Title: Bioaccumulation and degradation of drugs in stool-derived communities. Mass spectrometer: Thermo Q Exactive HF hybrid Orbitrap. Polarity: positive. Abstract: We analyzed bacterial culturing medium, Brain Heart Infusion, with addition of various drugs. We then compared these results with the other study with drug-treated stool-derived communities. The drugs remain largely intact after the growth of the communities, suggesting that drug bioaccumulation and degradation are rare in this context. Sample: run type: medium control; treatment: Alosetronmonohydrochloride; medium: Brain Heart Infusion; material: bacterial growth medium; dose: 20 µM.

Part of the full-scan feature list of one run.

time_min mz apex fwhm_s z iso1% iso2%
0.68 236.9627 4.4e6 5 - - -
0.68 220.9760 2.0e6 6 - - -
0.68 108.0446 1.7e6 5 - - -
0.68 378.0383 1.3e6 2 - - -
0.68 221.9680 1.2e6 6 - - -
0.68 283.1053 7.9e5 2 - - -
0.69 149.0710 3.6e6 5 - - -
0.69 299.0324 8.9e5 3 - - -
0.69 233.0955 7.5e5 5 - - -
0.69 128.5138 3.3e6 4 - - -
0.69 188.0917 1.6e6 6 - - -
0.69 421.2442 9.9e5 4 - - -
0.69 224.1393 6.4e5 6 - - -
0.69 260.9992 5.7e5 4 - - -
0.69 328.2229 5.5e5 4 - - -
0.70 79.0260 4.6e6 3 - - -
0.70 207.1856 2.1e6 4 - - -
0.70 172.0968 1.4e6 4 - - -
0.70 135.0553 1.0e6 3 - - -
0.70 204.0866 8.8e5 3 - - -
0.70 241.0817 8.7e5 2 - - -
0.70 288.1343 7.3e5 5 - - -
0.70 358.2335 6.3e5 4 - - -
0.70 156.0849 5.9e5 4 - - -
0.70 151.0866 5.1e5 5 - - -
0.70 357.0492 4.8e5 2 - - -
0.71 227.1390 4.1e6 6 - - -
0.71 201.9757 6.5e5 4 - - -
0.71 218.9756 6.3e5 5 - - -
0.71 211.1441 5.1e5 17 - - -
0.71 292.0299 4.0e5 2 - - -
0.71 298.1760 4.0e5 5 - - -
0.71 333.0565 3.7e5 2 - - -
0.71 680.4803 4.8e5 4 - - -
0.71 210.1237 3.6e5 5 - - -
0.71 331.1378 3.4e5 3 - - -
0.72 168.0631 2.8e6 3 - - -
0.72 199.9753 2.0e6 3 - - -
0.72 229.1546 1.8e6 6 1 18 -
0.72 236.0951 6.9e5 5 - - -
0.72 194.0812 4.6e5 5 - - -
0.72 359.0651 4.1e5 3 - - -
0.72 191.1390 3.8e5 2 - - -
0.73 173.1285 4.0e6 7 1 11 -
0.73 128.0707 2.5e6 7 - - -
0.73 114.0916 1.6e6 66 - - -
0.73 79.0365 1.5e6 4 - - -
0.73 331.9151 1.3e6 3 - - -
0.73 213.1023 1.1e6 4 - - -
0.73 263.9987 1.0e6 2 - - -
0.73 208.0968 1.0e6 6 - - -
0.73 309.1558 9.9e5 6 - - -
0.73 511.2551 9.3e5 6 1 29 -
0.73 296.0329 7.7e5 3 - - -
0.73 301.0481 7.3e5 4 - - -
0.73 237.1233 6.3e5 4 - - -
0.73 325.1295 5.2e5 3 - - -
0.73 301.1758 5.2e5 4 - - -
0.73 229.0117 4.1e5 2 - - -
0.73 154.0475 3.9e5 2 - - -
0.73 255.0426 3.6e5 2 - - -
0.73 368.9027 3.6e5 2 - - -
0.73 372.9416 3.4e5 2 - - -
0.73 122.0966 4.4e6 4 1 9 -
0.73 201.1234 1.9e6 5 - - -
0.73 241.1698 1.9e6 5 - - -
0.73 79.0078 1.8e6 3 - - -
0.73 342.0747 1.2e6 4 - - -
0.73 199.1886 1.1e6 70 - - -
0.73 370.2337 9.6e5 7 - - -
0.73 296.0691 9.3e5 4 - - -
0.73 198.1126 8.7e5 11 - - -
0.73 239.1389 8.3e5 7 - - -
0.73 223.9884 7.5e5 13 - - -
0.73 282.1448 6.6e5 3 - - -
0.73 163.0866 5.6e5 8 - - -
0.73 177.1022 5.5e5 5 - - -
0.73 112.0181 5.4e5 4 - - -
0.73 547.2794 3.6e5 3 - - -
0.74 81.0258 1.2e6 3 - - -
0.74 132.0656 7.3e5 3 - - -
0.74 227.0113 6.9e5 3 - - -
0.74 109.0226 5.9e5 3 - - -
0.74 441.9996 4.0e5 4 - - -
0.74 387.2026 4.0e5 3 - - -
0.74 176.1182 3.8e5 4 - - -
0.75 156.0655 3.6e6 3 1 6 -
0.75 174.0761 2.3e6 3 - - -
0.75 196.0581 6.8e5 2 - - -
0.75 184.9856 3.9e6 19 1 6 -
0.75 98.5123 3.5e6 4 - - -
0.75 79.0095 2.1e6 4 - - -
0.75 159.1128 1.4e6 6 - - -
0.75 140.9958 5.7e5 13 - - -
0.75 439.1325 5.6e5 2 - - -
0.75 529.2655 3.7e5 3 - - -
0.75 103.9560 3.5e5 26 - - -
0.76 287.8887 8.8e5 11 - - -
0.76 89.5071 7.8e5 11 - - -
0.76 296.1352 7.6e5 5 - - -
0.76 358.0566 3.6e5 5 - - -
0.76 196.0968 3.6e5 6 - - -
0.76 266.1500 3.5e5 10 - - -
0.77 317.0302 6.6e5 4 - - -
0.78 169.0760 4.2e6 3 - - -
0.78 291.1549 1.3e6 6 - - -
0.78 255.1339 8.8e5 8 - - -
0.78 252.1230 8.4e5 5 - - -
0.78 247.1076 8.3e5 4 - - -
0.78 212.0917 5.8e5 10 - - -
0.78 359.2653 5.8e5 3 - - -
0.78 345.0792 3.9e5 2 - - -
0.78 227.1542 4.1e6 6 1 16 -
0.78 138.9953 3.7e6 16 - - -
0.78 158.0812 2.4e6 5 - - -
0.78 176.0917 2.3e6 2 1 9 -
0.78 159.9692 2.3e6 16 - - -
0.78 328.9154 1.7e6 11 - - -
0.78 186.9809 1.5e6 18 - - -
0.78 180.1019 1.2e6 5 - - -
0.78 97.9691 1.2e6 16 - - -
0.78 200.9957 1.1e6 15 - - -
0.78 238.1074 8.1e5 7 - - -
0.78 70.0656 7.7e5 9 - - -
0.78 261.1445 7.6e5 7 - - -
0.78 184.0968 7.5e5 5 - - -
0.78 194.1037 7.4e5 5 - - -
0.78 235.1077 7.1e5 8 - - -
0.78 291.1342 6.8e5 7 - - -
0.78 95.0607 6.3e5 9 - - -
0.78 335.0326 5.8e5 5 - - -
0.78 280.1810 5.1e5 7 - - -
0.78 171.1128 5.1e5 5 - - -
0.78 227.9953 4.9e5 2 - - -
0.78 269.1133 4.5e5 4 - - -
0.78 112.0759 4.3e5 7 - - -
0.78 169.9773 4.3e5 7 - - -
0.78 376.0590 3.9e5 7 - - -
0.79 130.0864 2.1e6 5 - - -
0.79 180.9898 2.0e6 16 - - -
0.79 214.1419 1.0e6 6 - - -
0.79 215.1391 1.0e6 5 - - -
0.79 224.0117 9.6e5 14 - - -
0.79 211.1264 8.8e5 7 - - -
0.79 210.1125 7.7e5 5 - - -
0.79 130.1591 7.0e5 8 - - -
0.79 168.0657 5.2e5 4 - - -
0.79 226.0120 3.5e5 15 - - -
0.79 319.1400 3.4e5 4 - - -
0.80 88.1125 4.0e6 4 - - -
0.80 257.1496 1.8e6 5 1 15 -
0.80 197.0921 1.5e6 4 - - -
0.80 336.1896 1.0e6 5 - - -
0.80 280.0432 9.1e5 4 - - -
0.80 246.1335 4.7e5 5 - - -
0.80 236.0530 4.0e5 4 - - -
0.80 307.9787 3.7e5 7 - - -
0.80 60.0449 3.4e6 14 - - -
0.80 168.1132 1.5e6 4 - - -
0.80 321.0694 1.4e6 5 1 18 -
0.80 141.0740 7.5e5 7 - - -
0.80 425.9717 7.3e5 7 - - -
0.80 234.1336 6.7e5 3 - - -
0.80 327.1552 6.0e5 7 - - -
0.80 455.2863 3.7e5 4 - - -
0.81 437.1166 1.4e6 4 1 26 -
0.81 423.1025 1.1e6 3 - - -
0.81 441.2708 1.1e6 6 1 24 -
0.81 110.5220 4.9e5 10 - - -
0.81 396.2129 4.9e5 5 - - -
0.82 110.0651 2.4e6 4 - - -
0.82 271.1652 1.2e6 7 - - -
0.82 79.0350 9.4e5 3 - - -
0.82 493.2658 8.8e5 4 1 31 -
0.82 464.1278 4.5e5 3 - - -
0.82 200.0853 3.9e5 4 - - -
0.82 123.0967 3.8e5 4 - - -
0.82 274.2740 3.6e5 5 - - -
0.82 327.1338 3.4e5 5 - - -
0.82 113.9639 2.4e6 23 - - -
0.82 129.0660 1.1e6 4 - - -
0.82 113.0348 9.9e5 4 - - -
0.82 153.1022 5.1e5 7 - - -
0.82 249.0057 4.5e5 2 - - -
0.82 253.1174 3.5e5 14 - - -
0.82 268.1292 3.5e5 5 - - -
0.83 192.0689 1.3e6 5 1 13 -
0.83 266.1652 1.1e6 6 1 25 -
0.83 187.1077 6.4e5 6 - - -
0.83 279.1333 6.1e5 9 - - -
0.83 252.1343 4.0e5 9 - - -
0.83 360.0186 3.7e5 5 - - -
0.84 344.2180 2.8e6 9 1 18 -
0.84 299.0325 1.9e6 5 1 14 -
0.84 115.0868 1.9e6 5 - - -
0.84 245.1496 1.8e6 7 1 11 -
0.84 116.1436 1.5e6 18 - - -
0.84 340.0591 1.1e6 5 - - -
0.84 294.0534 7.0e5 5 - - -
0.84 267.1323 4.9e5 5 - - -
